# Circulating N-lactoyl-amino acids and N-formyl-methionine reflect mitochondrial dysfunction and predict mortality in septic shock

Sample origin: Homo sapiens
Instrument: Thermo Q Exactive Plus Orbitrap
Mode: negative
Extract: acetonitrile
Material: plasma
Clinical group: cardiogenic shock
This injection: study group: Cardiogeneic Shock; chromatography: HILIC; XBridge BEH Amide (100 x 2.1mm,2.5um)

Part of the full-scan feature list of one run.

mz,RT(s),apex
147.066,223,5.4e5
131.035,223,5.3e5
158.082,223,5.2e5
145.051,223,4.9e5
145.014,223,4.2e5
197.068,223,4.1e5
99.045,223,3.8e5
188.093,223,3.8e5
481.245,223,3.6e5
144.067,223,3.3e5
143.035,223,3.3e5
196.048,223,3.3e5
297.048,223,3.2e5
327.072,223,3.1e5
611.380,223,3.0e5
173.082,223,3.0e5
126.031,223,2.9e5
337.168,223,2.7e5
286.115,223,2.6e5
159.066,223,2.4e5
224.056,223,2.3e5
108.063,223,2.2e5
106.981,223,2.0e5
157.087,223,1.7e5
112.015,223,1.6e5
297.061,223,1.5e5
314.644,223,1.4e5
313.636,223,1.4e5
357.083,223,1.2e5
143.071,223,1.1e5
114.056,223,1.0e5
277.096,223,9.7e4
649.325,223,9.2e4
157.051,223,9.1e4
120.049,223,8.8e4
361.151,223,8.6e4
156.067,223,8.4e4
91.051,223,8.4e4
122.025,223,7.8e4
98.036,223,7.8e4
175.098,223,7.4e4
248.096,223,7.2e4
375.963,223,7.1e4
156.030,223,6.8e4
141.031,223,6.7e4
223.027,223,6.4e4
124.040,223,5.8e4
337.177,223,5.1e4
203.050,223,4.6e4
260.096,224,8.0e5
90.019,224,7.3e5
326.088,224,6.0e5
94.981,224,5.6e5
295.051,224,4.2e5
144.030,224,4.2e5
74.025,224,3.9e5
195.033,224,3.9e5
234.081,224,3.6e5
283.264,224,3.6e5
129.036,224,3.5e5
159.030,224,2.5e5
302.644,224,2.3e5
279.233,224,2.0e5
85.030,224,2.0e5
281.249,224,1.9e5
204.070,224,1.8e5
112.040,224,1.6e5
84.009,224,1.6e5
249.061,224,1.5e5
371.098,224,1.3e5
269.176,224,1.3e5
92.975,224,1.2e5
251.021,224,1.2e5
288.010,224,1.1e5
253.218,224,1.0e5
269.212,224,9.5e4
152.023,224,9.1e4
134.865,224,8.7e4
88.041,224,8.6e4
108.020,224,8.4e4
187.003,224,8.3e4
110.025,224,7.9e4
171.103,224,7.8e4
185.082,224,7.0e4
495.260,224,6.2e4
123.020,224,6.0e4
111.045,225,7.8e5
415.151,225,6.4e5
115.040,225,6.4e5
180.034,225,5.7e5
287.123,225,4.9e5
290.644,225,4.3e5
253.083,225,3.4e5
321.156,225,3.2e5
316.660,225,2.8e5
187.061,225,2.7e5
267.035,225,1.4e5
284.991,225,1.1e5
303.012,225,8.8e4
359.135,225,7.1e4
